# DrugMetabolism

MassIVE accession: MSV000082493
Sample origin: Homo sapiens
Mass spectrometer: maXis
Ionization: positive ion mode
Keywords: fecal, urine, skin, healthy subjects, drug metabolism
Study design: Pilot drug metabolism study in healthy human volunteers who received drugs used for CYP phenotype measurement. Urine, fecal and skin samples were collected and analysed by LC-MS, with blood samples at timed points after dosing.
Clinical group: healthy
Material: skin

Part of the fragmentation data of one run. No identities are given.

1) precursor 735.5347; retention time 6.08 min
ProductMz	87.039	99.075	101.092	108.081	115.071	117.087	137.104	146.110	157.119	159.135	166.126	173.114	175.131	176.134	195.147	204.153	215.164	224.170	233.174	234.180	262.196	289.205	291.217	291.718	309.224	320.236	349.260	367.269	425.313	483.353	541.399	599.440	657.480	732.455	732.508	733.516
abundance	2561	2722	1164	7749	3000	6484	4739	681	2460	903	3899	872	10000	1252	1429	4460	651	708	9980	797	3030	575	3171	974	854	1151	907	1212	916	1044	641	487	549	500	872	673

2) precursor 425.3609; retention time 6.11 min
ProductMz	180.989	369.314	393.354	411.359	425.361
abundance	54	58	167	250	10000

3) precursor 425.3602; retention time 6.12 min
ProductMz	95.081	109.097	121.098	133.082	133.094	135.110	145.100	157.092	159.114	161.095	171.114	175.113	180.988	189.120	201.154	226.213	243.171	243.210	253.190	271.205	369.320	393.358	411.364	423.340	425.360
abundance	83	53	70	51	64	55	55	56	51	56	60	82	145	55	60	156	60	61	85	56	63	134	487	89	10000

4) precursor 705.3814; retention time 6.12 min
ProductMz	89.055	131.104	133.094	194.130	233.169	235.145	260.127	279.058	283.099	309.283	312.265	323.085	358.252	365.137	366.139	393.235	401.286	401.686	402.292	403.222	426.278	445.320	585.440	599.443	607.382	625.485	626.481	684.438	687.479	688.471	689.486	701.504	701.724	702.514	703.531	705.381
abundance	256	214	202	214	381	262	208	208	238	196	196	190	202	1619	1089	190	833	184	351	196	184	405	333	315	208	303	196	208	339	333	339	363	190	375	565	10000

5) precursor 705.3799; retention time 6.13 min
ProductMz	108.083	117.045	117.087	147.094	177.112	221.139	227.154	253.147	279.061	279.131	313.235	349.271	357.260	365.136	401.287	411.135	445.320	447.319	464.269	599.443	600.448	625.490	626.459	626.501	674.511	687.490	688.464	689.477	701.446	702.407	702.493	702.533	703.400	703.500	703.550	705.383
abundance	116	167	119	249	191	130	116	130	116	113	222	147	208	2598	324	143	143	167	113	225	126	471	123	242	191	317	167	211	126	177	249	358	188	576	515	10000

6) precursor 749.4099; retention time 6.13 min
ProductMz	99.078	115.072	117.086	157.102	173.113	175.134	186.122	215.143	233.175	273.187	293.208	302.211	323.085	331.204	357.264	389.249	401.289	418.301	445.286	447.295	448.300	503.323	505.332	563.373	564.372	621.414	679.462	731.506	732.509	737.498	745.507	745.848	746.510	747.508	747.557	749.411
abundance	532	507	1273	487	383	1099	766	2024	641	1328	447	318	696	537	358	582	383	388	512	741	492	462	547	318	353	751	552	806	487	527	333	542	353	323	691	10000

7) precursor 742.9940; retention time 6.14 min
ProductMz	115.072	117.089	157.121	175.131	185.118	186.125	214.134	215.142	233.172	244.165	273.186	274.196	291.216	299.059	360.257	383.324	387.235	434.287	447.293	448.287	504.323	505.340	563.368	621.417	647.462	648.485	679.474	739.486	739.562	740.459	740.515	740.564	741.041	742.996
abundance	799	1512	884	1755	884	942	856	1013	657	999	1198	657	884	1184	628	585	742	728	999	913	628	942	770	1427	1370	1055	785	657	1940	685	1398	1427	742	10000

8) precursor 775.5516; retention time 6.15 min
ProductMz	99.075	101.091	115.071	117.088	137.107	157.104	157.119	159.134	175.130	186.121	206.137	215.143	233.173	244.166	244.192	273.186	299.735	302.213	302.713	331.229	360.247	389.249	409.286	447.286	448.293	505.334	563.379	612.528	621.420	679.463	691.492	692.497	693.502	735.490	737.510	772.348
abundance	2142	3750	2351	5239	1815	4614	3958	1637	5356	10000	2471	4941	2917	6104	2053	5952	1726	3660	2084	2113	2827	5298	1517	2649	2917	3630	5327	1488	3630	3333	5713	3750	1904	1488	2620	1786

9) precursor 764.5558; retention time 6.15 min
ProductMz	87.038	99.077	100.080	101.092	108.082	115.071	117.088	137.104	157.119	166.128	167.133	173.111	175.134	176.134	195.151	204.152	233.172	262.192	291.214	320.236	327.204	337.110	349.254	351.150	378.282	423.358	459.299	467.322	541.408	552.923	625.482	745.527	761.528	761.578	761.915	762.570
abundance	1063	2201	1045	877	5151	3489	2986	3955	2070	1978	1063	1194	4402	1381	3320	1567	10000	2537	1138	1268	895	2164	784	914	895	933	858	821	821	895	1567	952	1978	2500	933	1624

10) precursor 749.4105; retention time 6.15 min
ProductMz	115.068	117.084	133.080	157.103	157.120	186.119	204.152	208.108	233.171	244.167	273.184	291.222	295.227	355.070	357.261	387.248	401.287	447.300	505.339	563.379	648.476	669.515	677.484	679.469	687.478	731.507	732.507	737.521	745.161	745.513	745.831	746.190	746.515	747.504	747.552	749.407
abundance	237	700	227	256	380	385	192	182	202	399	261	370	212	207	256	207	715	306	286	330	212	266	232	266	424	429	449	256	222	1074	443	217	212	286	522	10000

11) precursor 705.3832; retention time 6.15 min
ProductMz	89.061	97.095	125.001	174.120	191.007	201.109	229.216	231.067	323.085	333.248	357.261	364.249	365.134	366.138	400.364	401.299	449.373	453.103	477.234	481.258	506.297	537.414	585.429	586.439	599.464	600.457	605.464	625.493	626.499	653.057	678.495	687.479	701.805	702.515	703.520	705.384
abundance	174	174	279	221	198	174	209	186	535	215	883	215	3679	564	192	442	221	192	186	308	180	186	593	203	192	238	244	837	331	250	186	657	186	209	807	10000

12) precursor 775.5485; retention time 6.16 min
ProductMz	81.026	99.075	101.091	115.071	117.087	157.099	157.119	175.131	177.111	186.123	215.144	233.175	243.158	244.166	272.173	273.186	291.221	302.209	302.709	331.230	360.253	360.747	389.256	447.297	503.315	505.334	563.373	621.409	622.426	679.465	691.495	692.505	693.500	737.493	738.507	775.540
abundance	1968	2490	4927	2571	10000	2771	1995	6226	1968	8784	6973	3855	3013	6558	1566	8955	1874	5811	3225	5112	2222	2262	5410	3574	1700	2744	2450	2651	1580	3828	4270	3494	1512	3682	1901	6963

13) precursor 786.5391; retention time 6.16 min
ProductMz	117.086	157.117	177.117	244.167	273.188	302.203	313.212	337.099	365.134	389.260	445.235	445.277	505.337	588.524	605.805	679.459	691.496	692.502	733.915	773.511	778.444	778.735	783.594	783.850	783.889	784.071	784.218	784.515	784.567	786.538
abundance	156	249	219	143	254	95	159	116	177	225	140	95	193	103	95	156	505	238	106	100	119	114	687	167	204	317	103	278	492	10000

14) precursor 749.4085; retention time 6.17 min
ProductMz	89.054	101.096	115.069	119.082	133.081	175.131	186.125	215.161	233.175	244.164	273.191	323.088	337.240	367.120	389.253	401.283	445.319	447.288	481.256	503.327	505.337	563.376	629.460	648.482	669.509	688.474	731.502	733.540	745.509	745.855	746.180	746.544	746.879	747.507	747.550	749.410
abundance	465	235	424	193	313	263	378	184	207	290	198	355	272	203	221	447	313	212	193	203	212	221	364	253	295	207	825	193	1335	654	221	631	189	240	341	10000

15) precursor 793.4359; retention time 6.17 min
ProductMz	117.086	161.115	166.126	175.098	191.130	221.142	233.169	271.171	276.215	291.212	292.846	310.139	337.102	343.327	349.768	359.200	365.142	401.286	426.305	427.299	438.285	445.322	489.342	673.465	692.503	693.503	713.536	731.503	775.533	776.538	789.546	789.593	790.571	790.625	791.581	793.435
abundance	257	305	365	227	221	353	406	251	335	466	269	215	269	287	275	263	400	472	239	227	281	598	627	293	221	221	281	466	717	275	520	335	502	341	586	10000

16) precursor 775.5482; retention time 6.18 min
ProductMz	81.026	99.075	101.091	115.070	117.087	157.101	157.118	175.131	185.115	186.123	206.139	214.133	215.143	233.175	235.161	243.155	244.165	273.186	291.217	302.206	302.711	331.226	331.728	389.259	390.254	447.294	448.297	505.338	561.363	563.376	564.377	621.417	677.441	679.460	691.497	737.497
abundance	1901	3071	3386	3335	8052	3535	2656	7285	3311	8672	1726	2498	7012	4673	2141	1735	10000	7603	2798	8174	1660	2183	2166	4082	1709	3535	1718	4050	1702	2664	1610	3901	1652	3428	2698	2656

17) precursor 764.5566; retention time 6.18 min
ProductMz	87.037	99.076	101.093	108.081	115.071	116.076	117.087	137.104	157.118	159.137	166.126	175.132	176.132	195.146	204.152	215.164	224.165	231.159	233.174	262.195	271.190	291.216	291.719	292.222	309.228	320.237	347.241	349.262	367.268	407.294	425.308	483.353	541.401	599.439	761.523	761.568
abundance	775	2035	2551	5317	5059	995	8008	3628	1232	1099	2861	10000	686	1814	4756	840	900	671	8379	3076	509	4514	936	656	1918	1666	708	1571	1047	995	1489	1033	708	767	708	907

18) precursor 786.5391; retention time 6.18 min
ProductMz	117.084	145.100	175.130	186.124	215.143	233.171	235.164	273.188	291.191	302.205	331.194	331.235	331.737	389.259	447.297	505.330	563.377	588.530	621.416	679.456	691.491	692.498	750.589	774.999	775.549	781.206	783.550	783.594	783.852	783.941	784.062	784.208	784.552	784.862	786.539
abundance	57	66	95	122	108	168	58	84	62	101	92	61	75	114	83	85	97	63	82	102	159	86	57	102	80	59	229	228	59	85	187	102	370	82	10000

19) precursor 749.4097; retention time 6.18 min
ProductMz	89.053	117.088	156.094	157.122	166.131	175.134	186.117	215.140	244.164	299.056	318.867	323.074	337.093	339.252	367.113	383.279	401.293	413.380	459.286	612.129	613.409	621.437	629.456	643.475	669.518	670.516	731.509	732.497	737.501	745.516	745.594	746.174	746.552	747.456	747.557	749.408
abundance	296	632	232	316	193	425	188	267	351	203	178	237	232	242	267	242	301	198	252	178	252	203	188	514	381	208	440	222	267	948	247	257	242	282	381	10000

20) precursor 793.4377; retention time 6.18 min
ProductMz	99.076	108.082	115.074	117.087	157.119	166.127	175.134	191.123	233.178	262.189	263.177	278.227	320.693	337.099	349.262	357.269	367.118	401.293	445.315	489.338	625.462	668.772	673.484	674.478	692.496	713.566	731.515	732.509	773.522	775.521	776.539	789.037	789.541	790.582	791.563	793.434
abundance	326	709	300	862	313	339	435	294	556	486	281	307	249	326	370	313	594	409	422	658	281	249	313	275	435	249	352	339	339	741	505	320	428	287	358	10000

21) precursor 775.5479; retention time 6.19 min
ProductMz	81.025	99.076	101.091	115.071	117.087	157.102	157.118	159.135	175.131	185.114	186.121	197.113	214.136	215.144	233.172	243.157	244.165	272.176	273.187	291.215	302.208	302.709	331.227	389.254	445.277	447.293	503.318	505.337	561.361	563.374	621.417	677.448	679.457	691.502	737.504	775.537
abundance	1766	2388	2539	1888	5396	2281	2167	1267	4146	3271	10000	1272	1643	7671	2891	2032	9204	1410	7129	1885	5571	1328	3896	2358	1300	4207	1255	3965	1688	2837	2355	1361	2759	1558	2114	2224

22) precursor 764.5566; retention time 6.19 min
ProductMz	81.067	87.038	99.076	101.091	108.081	115.072	116.074	117.087	118.090	133.082	137.104	146.109	157.119	159.132	166.126	175.131	176.134	195.147	204.154	215.162	224.171	233.173	234.174	251.185	262.196	291.217	291.716	309.228	320.236	349.255	367.271	407.302	425.312	483.352	541.401	761.573
abundance	682	2057	2563	1927	4614	4958	771	9688	823	896	5269	765	3208	1047	4490	9688	1567	2010	5342	1078	1687	10000	823	839	4058	3240	1177	932	1469	1365	1760	948	1891	948	714	1151

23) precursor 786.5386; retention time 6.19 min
ProductMz	175.132	186.123	215.141	244.164	302.209	328.324	331.223	365.135	389.253	447.299	505.342	563.380	588.533	619.406	621.432	679.465	691.487	737.505	750.568	751.593	775.544	776.551	783.056	783.488	783.558	783.604	783.868	784.055	784.201	784.567	784.642	784.888	786.538
abundance	92	95	78	114	85	50	51	68	72	91	122	78	93	55	92	130	72	93	54	60	73	84	58	55	147	229	157	462	155	504	56	62	10000

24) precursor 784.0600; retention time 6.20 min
ProductMz	87.037	117.087	147.099	159.139	185.116	186.121	215.146	220.153	233.171	244.169	273.183	291.213	302.714	365.138	389.268	447.292	505.338	563.385	564.385	588.546	621.429	679.461	691.499	737.493	776.552	780.565	781.570	782.497	784.061
abundance	1511	3931	1763	1940	1864	3525	2595	1461	2871	1436	2368	1965	3174	1914	1537	3047	1613	1587	1411	1763	1763	2998	2065	2015	2393	1838	3123	1613	10000

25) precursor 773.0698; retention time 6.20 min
ProductMz	81.025	99.077	101.091	115.071	117.087	157.103	157.118	175.132	185.116	186.123	206.137	215.144	233.174	235.158	244.165	273.186	302.206	313.200	331.228	360.250	387.233	389.251	445.277	447.294	503.317	505.336	506.340	561.361	563.378	619.403	621.419	679.463	691.497	692.498	737.502	771.515
abundance	3232	3347	1885	2939	7197	2830	3496	6743	1904	8496	2279	7764	5005	2218	10000	8252	6431	1605	2245	1694	1647	4456	2014	5542	1687	6060	1537	1919	4714	2340	4619	3743	4155	1742	4783	2803

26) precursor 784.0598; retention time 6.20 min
ProductMz	115.072	117.092	175.131	186.123	215.149	233.174	244.160	273.186	282.190	302.207	331.226	331.733	360.249	365.136	369.751	447.294	505.328	563.379	604.528	621.422	679.467	680.479	691.499	737.505	776.050	780.553	781.561	782.498	784.060
abundance	1021	782	1837	3877	1077	1803	1451	2529	782	1542	782	748	1145	1259	760	1304	1304	1157	930	1746	793	816	1066	1315	805	737	1134	1327	10000

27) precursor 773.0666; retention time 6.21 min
ProductMz	81.025	99.075	101.092	115.071	117.087	157.103	175.132	185.114	186.123	214.135	215.145	233.175	235.160	244.165	272.180	273.187	291.216	302.206	313.197	331.227	389.252	445.278	447.292	503.322	505.338	561.354	563.380	621.419	622.426	679.463	680.466	691.503	692.501	737.502	738.503	771.519
abundance	2343	2961	3269	3691	6294	4348	6597	3369	10000	2834	8901	5186	1823	5962	1691	6929	1572	3770	1947	4014	5620	2822	6758	1935	6245	2098	4631	3718	1815	4277	1685	2612	1763	2974	1974	4514

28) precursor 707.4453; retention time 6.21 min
ProductMz	108.083	117.086	146.989	175.132	177.110	221.154	233.172	249.184	279.063	295.219	309.198	311.214	313.234	323.088	337.107	339.280	357.261	358.265	365.135	366.136	367.112	393.195	401.290	445.308	481.255	537.430	599.453	621.417	625.492	679.464	687.464	705.383	705.491	705.585	705.936	707.449
abundance	571	468	514	857	777	480	697	491	560	811	537	411	423	846	411	514	1086	457	7715	1840	480	685	1726	549	537	526	1611	491	892	457	972	7451	869	480	697	10000

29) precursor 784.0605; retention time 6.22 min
ProductMz	101.092	115.072	117.086	157.097	175.134	186.121	215.142	244.165	273.187	274.185	302.204	331.229	389.265	447.297	505.336	563.390	564.372	621.416	622.438	679.456	680.463	691.494	775.540	776.553	780.566	781.480	782.091	782.525	784.058
abundance	823	1433	1393	884	2267	1809	1362	1250	2347	823	2032	1209	1809	1393	955	1250	742	1271	823	1097	782	742	1027	742	986	732	864	966	10000

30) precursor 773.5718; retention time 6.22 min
ProductMz	81.026	99.076	101.091	115.072	117.086	157.102	157.119	175.132	185.115	186.123	214.138	215.145	233.175	243.158	244.165	272.178	273.187	291.216	302.206	302.711	331.228	331.730	360.251	389.254	447.293	505.336	561.363	563.376	564.382	621.421	679.462	680.457	691.499	737.503	771.515	772.015
abundance	3376	3689	2876	3599	8296	3525	2620	6895	3577	10000	2893	8774	3445	2883	9575	2183	9321	2007	5688	1859	3384	1598	1979	5806	5396	5996	1921	4849	1620	5146	3518	1620	1688	3962	4673	5566
